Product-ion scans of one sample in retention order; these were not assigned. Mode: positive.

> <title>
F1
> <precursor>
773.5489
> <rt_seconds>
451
MZ         norm. int.
---------------------
773.1697   9
773.4526   18
773.4722   23
773.4879   50
773.4958   100
773.5037   82
773.5115   96
773.5272   82
773.5351   64
773.5430   64
773.5547   55
773.5704   27
773.5783   22
773.5862   27
773.5941   31
773.6058   27
773.6137   31
773.6255   36
773.6373   27

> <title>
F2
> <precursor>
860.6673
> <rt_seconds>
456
MZ         norm. int.
---------------------
600.4981   20
600.5085   20
860.6553   100
860.6719   95

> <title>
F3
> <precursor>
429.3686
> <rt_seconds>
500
MZ         norm. int.
---------------------
59.0658    10
165.0888   6
429.3698   100

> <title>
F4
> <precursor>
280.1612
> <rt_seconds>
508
MZ         norm. int.
---------------------
149.0180   45
149.0232   100
149.0267   64
149.0301   30
150.0235   64
150.0270   72
150.0304   60
150.0356   18
205.0782   17
205.0843   28
206.0830   44
206.0911   45
280.1608   91

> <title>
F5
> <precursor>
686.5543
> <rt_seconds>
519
MZ         norm. int.
---------------------
430.3888   13
571.5352   33
571.5453   54
571.5656   46
669.5172   20
686.5471   93
686.5582   100

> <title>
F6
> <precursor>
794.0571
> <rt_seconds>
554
MZ         norm. int.
---------------------
782.5352   38
782.5430   48
782.5510   79
782.5668   49
782.5944   31
783.5394   31
783.5631   62
783.5829   38
794.0510   100
794.0629   80

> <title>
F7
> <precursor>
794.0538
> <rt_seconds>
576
MZ         norm. int.
---------------------
780.5159   17
780.5475   33
781.5346   28
781.5504   22
781.5623   28
786.5669   22
794.0421   61
794.0501   61
794.0620   100

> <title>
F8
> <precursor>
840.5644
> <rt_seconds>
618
MZ         norm. int.
---------------------
178.1201   81
178.1257   49
780.4637   9
840.5605   100

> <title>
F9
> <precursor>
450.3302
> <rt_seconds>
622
MZ         norm. int.
---------------------
59.0572    5
59.0615    11
59.0659    11
59.0702    11
59.0811    5
60.0636    5
88.1153    5
113.1404   5
128.9486   5
197.1526   5
295.2098   5
433.2666   11
450.3330   100

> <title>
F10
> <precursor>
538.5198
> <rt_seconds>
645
MZ         norm. int.
---------------------
520.4893   31
520.4990   63
520.5054   100
520.5151   69
520.5280   31
521.1213   25
538.5132   50

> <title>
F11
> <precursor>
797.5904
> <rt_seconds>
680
MZ         norm. int.
---------------------
786.5686   30
786.5884   72
786.5964   100
786.6043   75
786.6122   49
786.6241   35
787.6032   20
797.5832   82
797.5912   77
797.5992   79

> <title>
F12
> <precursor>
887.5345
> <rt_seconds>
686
MZ         norm. int.
---------------------
786.5776   28
786.5974   28
786.6132   80
843.5448   14
887.5276   100
887.5360   85
887.5444   72

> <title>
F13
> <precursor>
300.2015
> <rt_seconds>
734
MZ         norm. int.
---------------------
89.0644    8
133.0815   8
133.0864   12
177.1066   8
283.1674   61
283.1745   100
283.1816   42
283.2316   8
283.2815   8
300.2016   42

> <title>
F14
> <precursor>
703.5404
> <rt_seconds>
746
MZ         norm. int.
---------------------
184.0706   5
339.2927   11
364.2567   11
562.5143   5
616.1027   5
703.5459   100

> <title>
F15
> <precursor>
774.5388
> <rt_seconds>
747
MZ         norm. int.
---------------------
731.4942   6
752.5616   6
774.5336   100
774.5414   93

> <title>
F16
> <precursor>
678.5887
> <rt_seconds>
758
MZ         norm. int.
---------------------
59.0632    15
59.0675    15
574.9709   4
678.5798   66
678.5871   73
678.5945   100

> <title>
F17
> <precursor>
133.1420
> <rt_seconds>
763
MZ         norm. int.
---------------------
72.0831    5
73.0846    5
74.0833    5
86.0945    5
87.0884    5
87.0977    11
87.1056    11
89.0628    5
91.1011    5
92.0245    5
100.0055   5
101.1205   5
116.1333   5
116.1409   5
133.1383   100
133.1415   45
133.1448   72

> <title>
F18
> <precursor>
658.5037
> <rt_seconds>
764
MZ         norm. int.
---------------------
133.0926   4
179.1220   4
552.8577   4
554.3836   4
571.2161   4
581.2757   4
596.8438   4
658.4948   100
658.5020   73
658.5093   60

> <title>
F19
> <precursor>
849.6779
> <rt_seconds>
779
MZ         norm. int.
---------------------
791.6097   33
791.6177   46
791.6296   53
849.6780   100

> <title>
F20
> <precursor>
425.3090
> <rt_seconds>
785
MZ         norm. int.
---------------------
85.1013    5
88.1176    5
281.2092   11
364.1543   5
365.2147   5
367.1830   5
367.2372   5
381.0570   5
390.2799   5
407.2155   5
425.3030   45
425.3117   100

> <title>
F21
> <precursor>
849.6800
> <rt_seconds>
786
MZ         norm. int.
---------------------
790.6357   16
791.6054   44
791.6173   60
791.6252   54
849.6817   100
849.6899   94

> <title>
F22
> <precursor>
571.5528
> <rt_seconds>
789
MZ         norm. int.
---------------------
554.4367   17
571.5503   100
571.5571   55

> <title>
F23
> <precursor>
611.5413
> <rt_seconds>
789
MZ         norm. int.
---------------------
355.0738   7
611.5406   100

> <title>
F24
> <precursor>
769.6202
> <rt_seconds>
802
MZ         norm. int.
---------------------
769.4226   12
769.4814   8
769.5206   25
769.5284   33
769.5363   70
769.5441   79
769.5519   87
769.5637   100
769.5715   50
769.5833   50
769.5951   25
769.6029   29
769.6107   33
769.6225   37
769.6421   20
769.7009   8
769.7440   4
770.0302   4
770.0537   20

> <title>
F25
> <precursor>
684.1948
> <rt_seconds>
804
MZ         norm. int.
---------------------
207.0312   4
684.1938   100
684.2012   86

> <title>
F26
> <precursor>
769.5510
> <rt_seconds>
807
MZ         norm. int.
---------------------
628.6044   18
769.5476   100

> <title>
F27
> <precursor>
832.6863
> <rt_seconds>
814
MZ         norm. int.
---------------------
184.0707   7
832.6781   57
832.6862   68
832.6985   100

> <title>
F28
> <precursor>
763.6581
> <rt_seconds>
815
MZ         norm. int.
---------------------
132.1424   5
184.0741   9
613.9298   9
763.6483   100
763.6561   71

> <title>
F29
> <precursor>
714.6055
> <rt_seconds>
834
MZ         norm. int.
---------------------
275.1996   9
367.3453   9
369.3356   9
369.3465   23
369.3519   45
369.3574   41
663.5884   9
714.5958   69
714.6034   100
714.6147   59

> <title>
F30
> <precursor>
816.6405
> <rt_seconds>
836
MZ         norm. int.
---------------------
184.0648   6
787.6712   6
816.6418   100
816.6500   83

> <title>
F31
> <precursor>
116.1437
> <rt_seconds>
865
MZ         norm. int.
---------------------
72.0833    1
74.0980    14
116.1441   100

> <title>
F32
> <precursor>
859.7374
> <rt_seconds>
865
MZ         norm. int.
---------------------
801.6628   84
801.6708   74
801.6788   100
801.6908   78
801.7068   43
802.6832   17
859.7358   85
859.7441   87

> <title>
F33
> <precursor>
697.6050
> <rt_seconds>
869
MZ         norm. int.
---------------------
59.0632    19
59.0709    12
369.3443   9
370.3496   6
637.3001   6
662.5524   6
697.6008   77
697.6120   100

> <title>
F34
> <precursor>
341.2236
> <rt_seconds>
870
MZ         norm. int.
---------------------
59.0611    33
59.0698    51
179.0295   51
341.2212   100
341.2264   100

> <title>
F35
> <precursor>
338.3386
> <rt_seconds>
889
MZ         norm. int.
---------------------
59.0621    50
252.1705   11
303.3062   11
321.3170   11
338.3356   67
338.3409   100

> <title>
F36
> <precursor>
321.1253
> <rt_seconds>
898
MZ         norm. int.
---------------------
59.0687    5
321.1279   100

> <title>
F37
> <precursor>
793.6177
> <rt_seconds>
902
MZ         norm. int.
---------------------
793.4166   8
793.5280   20
793.5439   24
793.5519   16
793.5638   44
793.5798   21
793.5878   75
793.6077   100
793.6196   62
793.6315   57
793.6435   32
793.6514   24
793.6674   36
793.6833   20
793.6952   20
793.7191   12
793.7828   8

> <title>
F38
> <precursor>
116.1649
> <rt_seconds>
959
MZ         norm. int.
---------------------
72.0845    6
74.0981    100

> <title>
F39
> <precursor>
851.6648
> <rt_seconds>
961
MZ         norm. int.
---------------------
851.5705   24
851.6406   29
851.6570   34
851.6694   43
851.6818   43
851.6942   57
851.7189   34
851.7313   43
851.7560   57
851.7684   57
851.7890   48
851.7972   100
851.8303   34

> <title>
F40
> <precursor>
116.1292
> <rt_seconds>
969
MZ         norm. int.
---------------------
72.0821    6
74.0992    100

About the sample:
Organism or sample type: Homo sapiens
Study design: Plasma lipidomics of women with cervical intraepithelial neoplasia grades 1 and 2/3, cervical cancer, and healthy controls. The study asks how plasma lipids change along progression from normal to precancer to cancer.
Preparation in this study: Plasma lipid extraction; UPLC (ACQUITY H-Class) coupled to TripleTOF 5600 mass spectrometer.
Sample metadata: clinical group: cervical cancer; material: plasma
Study: Comparable plasma lipid changes in patients with high-grade cervical intraepithelial neoplasia and patients with cervical cancer
Repository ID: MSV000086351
